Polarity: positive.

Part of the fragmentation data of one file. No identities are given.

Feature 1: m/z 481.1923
strong (>30%): 465.1618 273.0974 466.1634
medium (5-30%): 375.1112 363.1474 391.1427 75.0262 467.1609 274.0991 347.1160 147.0656 392.1442 481.1924
weak (<5%): 468.1606

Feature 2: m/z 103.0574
strong (>30%): 73.0469 75.0261
medium (5-30%): 103.0574
weak (<5%): 91.0574 69.0336 74.0473

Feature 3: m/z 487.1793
strong (>30%): 471.1480 487.1793 472.1501
medium (5-30%): 73.0469 473.1484

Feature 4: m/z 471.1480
strong (>30%): 415.1393
medium (5-30%): 399.1080 416.1414 443.1704 414.1307 417.1389 400.1105 444.1724
weak (<5%): 455.1702 73.0469 401.1079 445.1712

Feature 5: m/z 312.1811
strong (>30%): 222.1310
medium (5-30%): 146.0996 220.1154 73.0469 296.1499 206.0997
weak (<5%): 297.1519 267.1234

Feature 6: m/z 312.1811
strong (>30%): 222.1311 267.1233
medium (5-30%): 296.1499 250.1623 312.1812 223.1334 73.0468 220.1153 146.0996 268.1252 297.1518
weak (<5%): 130.0684 206.0997 75.0260

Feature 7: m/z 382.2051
strong (>30%): 116.0892
medium (5-30%): 368.1895 117.0909 294.1706 369.1913 73.0468 118.0862
weak (<5%): 370.1886 218.1392 382.2051

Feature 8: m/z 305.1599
strong (>30%): 215.1099 125.0598 289.1287
medium (5-30%): 216.1123 155.0887 73.0468 305.1599 290.1308 75.0261 97.0649
weak (<5%): 126.0632 171.1200 217.1086 69.0699

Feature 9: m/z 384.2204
strong (>30%): 116.0893
medium (5-30%): 368.1896 117.0908 73.0469 294.1706 369.1913
weak (<5%): 118.0862 370.1888

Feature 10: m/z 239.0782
strong (>30%): 239.0782
weak (<5%): 223.0469 73.0468 237.0626

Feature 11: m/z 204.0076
strong (>30%): 102.0915 128.0320
medium (5-30%): 73.0470 140.0319 130.1047 158.1362 189.0936 172.1519 103.0948 142.1228
weak (<5%): 126.0164 57.0700 174.1676 101.0837

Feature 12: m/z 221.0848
strong (>30%): 221.0848 73.0469 189.0938
medium (5-30%): 188.0971 190.0947 175.0415
weak (<5%): 74.0482 207.0328 191.0909 133.0137 147.0655
